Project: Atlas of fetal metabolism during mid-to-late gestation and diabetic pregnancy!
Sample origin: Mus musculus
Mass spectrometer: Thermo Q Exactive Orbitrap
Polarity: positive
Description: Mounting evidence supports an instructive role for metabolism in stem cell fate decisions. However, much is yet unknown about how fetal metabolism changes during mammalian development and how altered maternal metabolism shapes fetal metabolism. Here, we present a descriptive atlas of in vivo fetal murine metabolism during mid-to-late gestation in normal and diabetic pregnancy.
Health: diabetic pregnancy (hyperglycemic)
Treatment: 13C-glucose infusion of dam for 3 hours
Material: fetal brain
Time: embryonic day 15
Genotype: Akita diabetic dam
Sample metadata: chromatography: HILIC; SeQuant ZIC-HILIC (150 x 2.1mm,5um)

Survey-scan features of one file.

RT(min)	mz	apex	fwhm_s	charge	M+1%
22.95	154.1218	1.3e4	23	-	-
22.95	241.2150	1.3e4	16	-	-
22.95	223.1678	1.2e4	29	-	-
22.95	313.9813	1.1e4	65	-	-
22.95	294.2045	1.1e4	13	-	-
22.95	170.1531	1.0e4	16	-	-
22.95	331.1996	1.0e4	20	-	-
22.95	453.9002	1.0e4	124	-	-
22.95	209.1525	1.0e4	16	-	-
22.95	541.0402	1.0e4	13	-	-
22.95	212.1634	9.9e3	16	-	-
22.95	269.1839	9.5e3	13	-	-
23.00	237.1948	2.3e5	23	1	16
23.00	338.3395	2.2e5	20	1	24
23.00	249.1947	1.2e5	23	1	17
23.00	256.2619	1.1e5	16	1	16
23.00	236.0722	7.4e4	26	-	-
23.00	200.2000	5.3e4	20	-	-
23.00	210.1844	4.7e4	20	-	-
23.00	188.9567	4.2e4	23	-	-
23.00	172.1687	4.2e4	20	-	-
23.00	220.1683	4.1e4	16	-	-
23.00	181.1325	3.8e4	20	-	-
23.00	227.2106	2.7e4	29	-	-
23.00	231.1150	2.6e4	40	-	-
23.00	214.2154	2.6e4	13	-	-
23.00	242.2462	2.4e4	16	-	-
23.00	284.2930	2.2e4	20	-	-
23.00	219.0461	2.1e4	23	-	-
23.00	230.1163	1.8e4	23	-	-
23.00	165.1014	1.8e4	23	-	-
23.00	226.1212	1.7e4	13	-	-
23.00	223.1792	1.7e4	16	-	-
23.00	400.8852	1.7e4	40	-	-
23.00	433.3541	1.6e4	23	-	-
23.00	156.1376	1.5e4	29	-	-
23.00	212.0671	1.5e4	53	-	-
23.00	222.1838	1.4e4	16	-	-
23.00	234.1840	1.3e4	23	-	-
23.00	396.9134	1.2e4	90	-	-
23.00	247.1789	1.2e4	13	-	-
23.00	208.1685	1.2e4	16	-	-
23.00	178.1217	1.2e4	20	-	-
23.00	119.0851	1.2e4	26	-	-
23.00	168.1374	1.1e4	69	-	-
23.00	146.1168	1.1e4	33	-	-
23.00	166.1218	8.8e3	20	-	-
23.00	250.1896	8.6e3	27	-	-
23.06	169.1327	7.3e4	30	-	-
23.06	190.9563	4.4e4	23	-	-
23.06	151.0858	3.7e4	26	-	-
23.06	236.1996	3.1e4	13	-	-
23.06	180.1009	3.0e4	26	-	-
23.06	250.9864	1.9e4	13	-	-
23.06	162.0905	1.6e4	23	-	-
23.06	391.9579	1.3e4	194	-	-
23.06	179.1169	1.0e4	34	-	-
23.06	369.3815	8.4e3	17	-	-
23.11	220.1319	1.0e5	20	1	12
23.11	202.1217	9.9e4	16	-	-
23.11	181.1689	1.8e4	13	-	-
23.11	147.0756	1.7e4	116	-	-
23.11	195.1846	1.6e4	17	-	-
23.11	132.0761	1.3e4	120	-	-
23.11	313.3193	9.7e3	17	-	-
23.11	125.1069	8.3e3	13	-	-
23.17	246.2413	2.3e5	17	1	14
23.17	158.0956	3.8e4	20	-	-
23.17	226.1579	1.8e4	17	-	-
23.17	195.1121	1.2e4	24	-	-
23.17	139.1223	9.2e3	13	-	-
23.17	285.2880	5.5e3	17	-	-
23.22	218.2102	7.8e4	20	1	13
23.22	122.0596	5.5e4	24	-	-
23.22	144.0801	2.5e4	20	-	-
23.22	184.1686	2.1e4	34	-	-
23.22	138.0655	1.7e4	48	-	-
23.22	148.0596	1.7e4	231	-	-
23.22	186.9515	1.1e4	152	-	-
23.22	212.1152	1.0e4	56	-	-
23.22	219.1479	9.8e3	60	-	-
23.22	130.0646	6.4e3	21	-	-
23.22	142.0257	5.7e3	82	-	-
23.28	212.1737	1.5e4	14	-	-
23.28	198.0542	1.3e4	21	-	-
23.28	171.0878	7.9e3	18	-	-
23.28	198.1267	7.0e3	14	-	-
23.28	85.0510	5.3e3	86	-	-
23.34	180.0798	8.1e3	14	-	-
23.34	147.0544	5.6e3	21	-	-
23.40	188.9470	4.9e3	76	-	-
23.46	136.1114	1.0e4	42	-	-
23.52	298.3448	6.1e3	36	-	-
23.52	224.0901	3.9e3	47	-	-
23.58	164.9697	8.7e3	120	-	-
23.58	151.0316	6.2e3	22	-	-
23.58	198.0071	5.3e3	93	-	-
23.64	178.9852	4.2e4	149	-	-
23.64	200.9670	2.0e4	174	-	-
23.64	180.9806	1.7e4	135	-	-
